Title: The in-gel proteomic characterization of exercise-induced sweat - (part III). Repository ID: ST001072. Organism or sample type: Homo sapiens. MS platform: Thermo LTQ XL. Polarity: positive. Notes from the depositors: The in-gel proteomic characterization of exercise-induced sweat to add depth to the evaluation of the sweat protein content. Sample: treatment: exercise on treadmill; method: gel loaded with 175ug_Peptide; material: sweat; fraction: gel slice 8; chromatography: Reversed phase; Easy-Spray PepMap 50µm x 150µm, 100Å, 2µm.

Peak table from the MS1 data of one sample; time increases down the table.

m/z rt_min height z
388.122 7.43 1.3e4 -
440.870 11.21 1.5e4 -
424.897 11.98 7.1e4 1
554.855 11.98 1.7e4 -
706.802 11.98 1.2e4 -
702.864 12.13 1.6e4 -
560.871 12.28 1.5e5 -
696.847 12.28 8.9e4 -
428.918 12.28 2.5e4 -
639.832 12.28 1.4e4 -
690.829 12.43 3.6e4 -
572.865 12.43 2.2e4 -
509.874 12.43 1.8e4 -
734.844 12.43 1.3e4 -
430.914 12.55 1.8e5 1
832.822 12.55 5.6e4 -
968.797 12.55 2.7e4 -
708.840 12.55 2.4e4 1
781.824 12.55 1.9e4 -
1234.730 12.55 1.8e4 -
566.889 12.55 1.6e4 -
379.917 12.55 1.5e4 -
412.909 12.55 1.4e4 -
890.780 12.55 1.2e4 -
1098.754 12.65 3.0e4 -
712.819 12.65 1.7e4 -
1228.712 12.65 1.3e4 -
577.898 12.65 1.2e4 -
962.779 12.73 3.7e4 1
1104.772 12.73 2.2e4 -
1092.738 12.73 2.0e4 -
848.794 12.73 1.8e4 -
394.904 12.73 1.6e4 -
842.777 12.73 1.5e4 -
748.788 12.73 1.5e4 -
946.802 12.73 1.3e4 -
544.894 12.86 2.9e4 -
618.830 12.86 2.7e4 -
645.849 12.86 2.2e4 -
612.813 12.86 1.7e4 -
754.805 12.86 1.5e4 -
911.782 12.86 1.5e4 -
1114.728 12.86 1.5e4 -
352.898 12.86 1.3e4 -
1150.696 12.86 1.3e4 -
826.804 12.94 5.1e4 -
446.888 12.94 1.7e4 -
775.807 12.94 1.3e4 -
884.763 12.97 1.9e4 -
1108.711 12.97 1.3e4 -
1047.757 12.97 1.2e4 -
978.752 13.09 1.9e4 -
482.855 13.09 1.7e4 -
376.899 13.18 1.6e4 -
838.838 13.18 1.2e4 -
1020.738 13.21 1.5e4 -
860.788 13.32 1.4e4 -
1156.714 13.32 1.3e4 -
576.844 13.47 3.5e4 -
566.828 13.89 1.7e4 -
430.853 15.08 1.3e4 -
636.442 17.43 1.7e4 -
614.460 17.56 1.7e4 -
537.312 18.41 1.1e5 -
477.280 18.52 1.3e4 -
516.333 18.85 9.2e4 -
689.252 18.85 1.9e4 1
553.277 18.96 3.7e4 1
538.315 18.96 2.6e4 1
679.389 19.26 4.1e4 -
515.330 19.36 3.7e5 -
569.249 19.36 2.4e4 1
559.294 19.46 6.2e4 1
680.393 19.58 1.4e4 -
513.314 20.73 2.9e5 1
814.406 20.73 7.5e4 1
1128.529 20.73 4.8e4 1
885.443 20.73 4.4e4 1
628.341 20.73 3.9e4 1
416.262 20.73 3.2e4 1
496.288 20.73 2.7e4 -
757.384 20.73 1.7e4 -
758.416 22.82 6.8e4 1
1045.564 22.97 2.5e5 1
661.363 22.97 7.0e4 1
1067.547 22.97 4.0e4 1
590.326 22.97 3.4e4 1
932.480 22.97 3.3e4 -
845.448 22.97 2.2e4 1
359.168 22.97 1.9e4 -
489.278 22.97 1.6e4 -
376.194 22.97 1.5e4 -
621.303 22.97 1.3e4 -
755.839 23.12 2.3e5 2
1158.004 23.12 2.0e5 2
1098.500 23.12 1.7e5 -
1510.672 23.12 1.5e5 1
369.177 23.12 1.4e5 1
679.641 23.12 1.2e5 3
445.037 23.12 1.2e5 1
